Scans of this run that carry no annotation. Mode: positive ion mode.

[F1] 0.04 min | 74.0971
74.097,10000;58.030,428;57.054,91;57.034,406;56.050,1576

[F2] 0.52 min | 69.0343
69.034,10000;54.006,100;53.998,83;53.003,1354

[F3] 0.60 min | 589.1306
589.131,10000;484.107,1575;483.104,6831;441.093,2937;423.082,5703;
381.071,3638;363.061,1782;315.039,1466;303.040,2206;297.028,3491;
279.040,2478;261.029,2419;237.029,8706;219.018,7100;201.007,1625;
185.013,1823;177.008,1451;158.997,1516

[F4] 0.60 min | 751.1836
705.171,625;586.139,2532;585.137,10000;465.091,620;405.072,538;
381.072,1602;375.061,416;363.061,795;321.050,766;303.039,540;
279.039,2433;261.029,1899;243.018,450;237.029,2976;219.018,2341;
189.008,435;185.012,433;84.912,392

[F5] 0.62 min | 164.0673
146.081,787;142.036,1901;137.030,433;119.036,1399;119.019,1964;
118.036,6982;110.013,366;101.026,1355;100.025,10000;82.014,401;
69.034,468

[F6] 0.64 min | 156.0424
156.043,10000;130.063,1443;96.969,294;74.097,1538

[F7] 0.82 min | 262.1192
244.119,3181;216.124,4370;198.113,1230;172.097,5938;157.081,794;
157.062,1200;156.077,10000;154.087,5620;130.087,925;127.039,881;
118.087,1687;110.072,7505;108.053,865;107.050,9746;97.029,1163;
85.029,817;84.082,1956;72.082,2593

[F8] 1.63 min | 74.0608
74.061,10000;58.066,818;58.030,520;57.054,322;57.034,1710;
56.050,6773

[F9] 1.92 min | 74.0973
74.097,10000;58.066,350;58.030,458;57.054,224;57.034,997;
56.050,3638

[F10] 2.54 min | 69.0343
69.034,10000;54.007,102;53.003,1939

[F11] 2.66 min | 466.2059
466.205,2725;382.180,816;381.179,3174;364.171,2261;363.168,8369;
319.181,843;260.104,1036;235.127,765;234.125,5723;217.117,1768;
216.114,10000;141.066,460;107.050,1151;86.036,996;83.061,466

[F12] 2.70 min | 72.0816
72.082,10000;57.058,1373;56.059,233;56.050,258;55.055,3931;
53.040,174

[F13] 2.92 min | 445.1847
423.696,1786;265.144,10000;86.097,7790;76.102,1324;61.031,1256

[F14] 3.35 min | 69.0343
69.034,10000;53.003,1848

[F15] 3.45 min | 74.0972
74.097,10000;58.066,170;58.030,364;57.071,160;57.054,201;
57.034,748;56.050,2913

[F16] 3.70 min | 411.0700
411.069,10000;354.794,683;354.192,712;203.053,967;107.050,1374;
106.065,700;96.985,602

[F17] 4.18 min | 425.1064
425.105,10000;381.118,1580;81.019,289;66.916,261

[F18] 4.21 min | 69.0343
69.034,10000;53.040,117;53.003,1585

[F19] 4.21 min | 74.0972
74.097,10000;58.066,111;58.030,449;57.054,144;57.034,718;
56.050,2517

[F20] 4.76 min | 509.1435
509.144,10000;296.860,506;224.234,451;138.063,2693;137.060,3555

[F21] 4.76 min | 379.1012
379.101,10000;362.132,622;302.946,627;235.141,682;218.118,1395;
206.797,625;129.938,518;91.055,589;84.081,564;70.992,535

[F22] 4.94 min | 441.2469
441.248,10000;354.978,109;324.388,130;314.335,117;218.025,115;
204.057,208;203.053,2661;137.060,459;116.131,113;107.050,153;
100.002,93;83.933,92;70.066,103;61.926,105

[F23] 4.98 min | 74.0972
74.097,10000;58.066,171;58.030,470;57.054,192;57.034,685;
56.050,2642

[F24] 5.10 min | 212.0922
212.092,6919;195.114,1741;194.082,10000;185.071,2603;177.103,1544;
176.071,5522;166.087,5278;152.071,1261;149.071,1431;148.076,3926;
138.092,2671;134.061,1517;120.081,4333;98.061,3445;91.055,2646;
88.077,2314;81.034,1617;80.050,1787

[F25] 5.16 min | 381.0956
247.287,4737;234.112,4718;171.102,8038;137.060,6835;99.081,10000;
96.856,3688;86.097,4373;84.081,5277;74.106,4212;72.081,4995

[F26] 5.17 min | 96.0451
96.045,10000;71.014,56;69.045,156;69.034,290;68.050,321

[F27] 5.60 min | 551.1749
551.174,10000;389.123,427;354.093,243;217.098,470;193.043,570;
192.040,6196;177.016,519;144.081,679;127.039,227;123.044,233

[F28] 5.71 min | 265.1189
248.092,1661;247.146,2522;247.108,1252;234.094,1513;223.108,1633;
220.097,6336;206.082,3709;187.124,2916;178.087,3156;161.108,1415;
137.060,1651;130.050,10000;123.045,2213;120.081,2716;106.049,1542;
91.055,3245;84.045,3132;70.066,1275

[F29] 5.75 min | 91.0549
91.055,10000;65.039,1111

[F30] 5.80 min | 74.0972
74.097,10000;58.066,125;58.030,273;57.054,155;57.034,564;
56.050,2297

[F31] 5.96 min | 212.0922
212.092,10000;195.116,3860;194.082,8661;185.072,6089;177.104,4417;
166.087,5289;149.071,3443;148.076,4164;135.117,5637;98.061,7756;
95.086,3929;93.071,3652;91.055,5676;88.076,8387;81.071,5310;
81.034,3673;80.050,4217;70.066,7143

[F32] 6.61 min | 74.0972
74.097,10000;58.066,135;58.030,338;57.054,208;57.034,641;
56.050,2729

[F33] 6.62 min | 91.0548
91.055,10000;65.039,1021

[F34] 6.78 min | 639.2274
639.225,10000;528.126,483;477.176,988;406.940,538;348.834,606;
324.293,531;250.082,1039;205.048,851;189.053,855;100.883,502;
86.097,641;70.066,796;67.058,438

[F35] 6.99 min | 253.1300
253.129,10000;235.132,1311;218.080,1620;206.082,3708;194.082,2405;
190.087,1170;188.071,3108;181.087,1836;172.077,1141;152.035,2384;
148.076,1202;122.097,3049;122.024,1213;109.065,1467;108.045,2598;
81.071,2041;81.034,5513;80.050,1437

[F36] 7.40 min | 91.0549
91.055,10000;66.043,82;65.039,1018

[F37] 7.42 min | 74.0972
74.097,10000;58.066,190;58.030,324;57.054,147;57.034,630;
56.050,2568

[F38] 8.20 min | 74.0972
74.097,10000;58.066,142;58.030,311;57.054,161;57.034,563;
56.050,2113

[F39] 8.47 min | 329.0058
315.085,401;252.997,630;251.000,365;176.990,461;174.993,1310;
137.060,358;116.995,400;107.050,327;98.985,10000;84.081,328

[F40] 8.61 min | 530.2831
425.106,343;263.053,4365;107.050,10000;72.082,350

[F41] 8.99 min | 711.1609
488.096,2690;487.093,10000;469.084,820;425.092,1759;299.045,1109;
281.034,1348;257.034,1278;255.055,3206;239.023,4866;237.044,4714;
221.013,1506;219.033,1326;209.049,2620;191.039,2759;134.997,1027;
116.987,759;84.960,735;56.966,1486

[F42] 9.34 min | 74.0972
74.097,10000;58.030,207;57.054,133;57.045,62;57.034,435;
56.050,2007

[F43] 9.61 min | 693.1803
693.181,10000;587.140,198;532.131,98;531.127,495;426.090,127;
425.086,835;279.056,96;263.032,226;237.045,167;108.053,175;
107.050,2294

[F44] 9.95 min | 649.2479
649.242,10000;610.285,465;587.210,503;559.177,543;407.227,474;
405.155,593;274.250,504;200.855,439;167.071,825;107.050,1614;
85.029,567;70.066,690;59.024,407

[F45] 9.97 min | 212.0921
195.138,4094;195.114,3901;194.154,4468;194.081,6675;185.072,4747;
177.103,5037;135.117,4695;98.061,7135;97.065,6352;95.086,3920;
93.071,3554;91.055,7307;88.076,10000;83.086,4003;81.071,5313;
81.034,4027;79.055,3411;71.050,4353

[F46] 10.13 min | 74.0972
74.097,10000;58.066,66;58.030,275;57.034,449;56.050,1930

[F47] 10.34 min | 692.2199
590.156,4861;589.153,10000;571.148,4167;391.082,5210;336.092,1243;
326.078,1613;325.071,6025;321.077,1721;295.059,6958;277.052,1095;
147.835,999;137.060,1011;127.039,922;107.050,4734;70.882,819;
70.066,1042

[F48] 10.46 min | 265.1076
247.087,1211;236.108,1321;218.089,851;217.087,4498;206.086,2718;
205.086,7726;203.071,1332;191.067,957;190.063,4673;174.063,1517;
173.060,10000;156.057,807;145.065,6937;117.070,2820;115.055,1035;
103.055,947;95.086,815;67.055,800

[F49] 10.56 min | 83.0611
83.061,10000;67.055,126;56.050,2365;55.055,1754;55.019,86;
53.003,146

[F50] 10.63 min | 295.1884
295.189,10000;278.141,85;184.020,178;120.066,95;107.050,51;
102.056,50;88.076,126;74.061,84

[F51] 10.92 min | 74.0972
74.097,10000;58.030,194;57.054,105;57.046,100;57.034,406;
56.050,1803

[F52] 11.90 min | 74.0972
74.097,10000;58.030,218;57.054,110;57.034,421;56.050,1771

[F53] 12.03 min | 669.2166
669.209,10000;598.520,755;270.007,660;252.961,646;205.048,6392;
137.060,876;107.050,1168;70.066,609

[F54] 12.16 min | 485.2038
380.167,582;379.160,4045;378.154,8281;377.147,354;257.104,560;
245.101,399;244.095,3748;243.088,10000

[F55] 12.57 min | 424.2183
406.219,5704;198.805,5489;189.878,4881;182.189,5569;177.056,5376;
141.128,10000;137.060,9106;107.050,5561;105.071,6458;99.082,4210;
97.065,5513;85.029,4061;81.969,4046;81.070,5215;72.081,5367

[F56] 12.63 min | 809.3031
138.063,2944;137.060,10000;108.053,1187;107.050,5269

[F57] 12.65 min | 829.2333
829.233,10000;561.141,279;552.493,92;531.127,339;470.684,89;
395.910,80;263.033,342;175.015,78;161.060,102;138.065,80;
137.060,1476;107.050,698;66.895,75

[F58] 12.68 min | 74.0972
74.097,10000;58.066,63;58.030,238;57.054,111;57.034,497;
56.050,1802

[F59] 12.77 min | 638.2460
638.238,1154;442.160,6714;442.102,475;441.151,341;441.099,1209;
427.138,3503;189.053,10000;175.037,577;107.050,3079

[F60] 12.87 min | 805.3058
805.307,10000;777.187,164;580.224,145;543.143,176;538.221,171;
425.159,267;397.165,740;205.049,970;177.055,144;176.041,263;
175.037,4788;167.071,190;160.046,296;159.042,2158;137.060,197;
107.050,237

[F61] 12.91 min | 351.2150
351.215,10000;333.205,243;324.829,119;320.104,188;319.097,258;
301.086,229;290.093,118;273.092,143;221.860,121;189.055,237;
130.058,116;120.081,182;111.044,117;109.066,132;107.050,189;
105.071,133;95.086,126;86.097,118

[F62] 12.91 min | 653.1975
429.154,301;427.139,304;245.079,676;232.072,1009;218.056,408;
206.051,730;205.048,10000;189.053,384;107.050,1125

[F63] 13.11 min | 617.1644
617.169,10000;287.065,531;249.113,454;247.058,635;167.071,3613;
137.060,923;107.050,3110;92.869,370;85.088,335;81.113,378;
72.944,298

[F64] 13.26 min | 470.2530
470.252,10000;427.220,113;426.217,476;408.278,79;340.262,101;
310.171,97;230.092,242;229.085,426;228.077,271;227.176,243;
214.097,100;201.086,359;200.082,2358;199.181,128;147.045,74;
86.097,1010

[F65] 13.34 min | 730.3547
730.356,10000;719.261,283;714.326,282;713.338,718;583.289,1863;
565.278,301;538.289,752;537.281,1654;471.208,888;470.203,2773;
453.184,710;452.194,864;425.200,691;424.197,1740;323.133,3135;
285.124,268;226.080,627;137.060,683

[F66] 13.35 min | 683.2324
683.231,10000;433.855,424;324.106,492;300.172,425;245.078,393;
232.070,493;205.048,9404;152.078,383;112.076,396;107.050,368;
83.944,349;70.066,320;56.066,299

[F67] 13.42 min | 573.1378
573.139,10000;513.269,77;469.391,63;467.098,260;433.054,72;
392.664,66;373.040,59;318.295,68;263.032,446;259.195,65;
184.146,63;131.050,209;108.053,69;107.050,1519

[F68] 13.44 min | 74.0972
74.097,10000;58.030,162;57.054,120;57.046,90;57.034,399;
56.050,1638

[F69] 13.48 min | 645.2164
645.213,6323;471.155,430;416.200,407;329.893,405;285.095,1855;
247.059,3281;246.901,472;209.080,468;201.153,375;191.071,1947;
177.055,466;159.042,423;153.055,464;137.060,10000;121.065,374;
72.028,340

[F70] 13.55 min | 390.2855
390.288,413;328.219,439;327.218,1516;310.209,358;309.207,1445;
292.199,367;291.196,1760;167.034,1415;149.024,10000;125.097,305;
81.071,429;71.086,1230;57.071,732

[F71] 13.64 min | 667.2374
667.240,10000;442.157,398;305.070,341;297.346,335;270.840,314;
205.047,608;189.053,2563;137.060,7485;108.127,299;104.107,283;
92.114,306;85.029,352

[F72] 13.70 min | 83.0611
83.061,10000;56.050,2234;55.055,1223

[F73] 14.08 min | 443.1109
443.111,10000;379.698,55;369.011,58;281.172,52;281.081,53;
157.066,177;131.049,85;73.029,63

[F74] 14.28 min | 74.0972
74.097,10000;58.030,215;57.046,57;57.034,432;56.050,1632

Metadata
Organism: Cyrtopodium glutiniferum
MS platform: Q Exactive Plus
Preparation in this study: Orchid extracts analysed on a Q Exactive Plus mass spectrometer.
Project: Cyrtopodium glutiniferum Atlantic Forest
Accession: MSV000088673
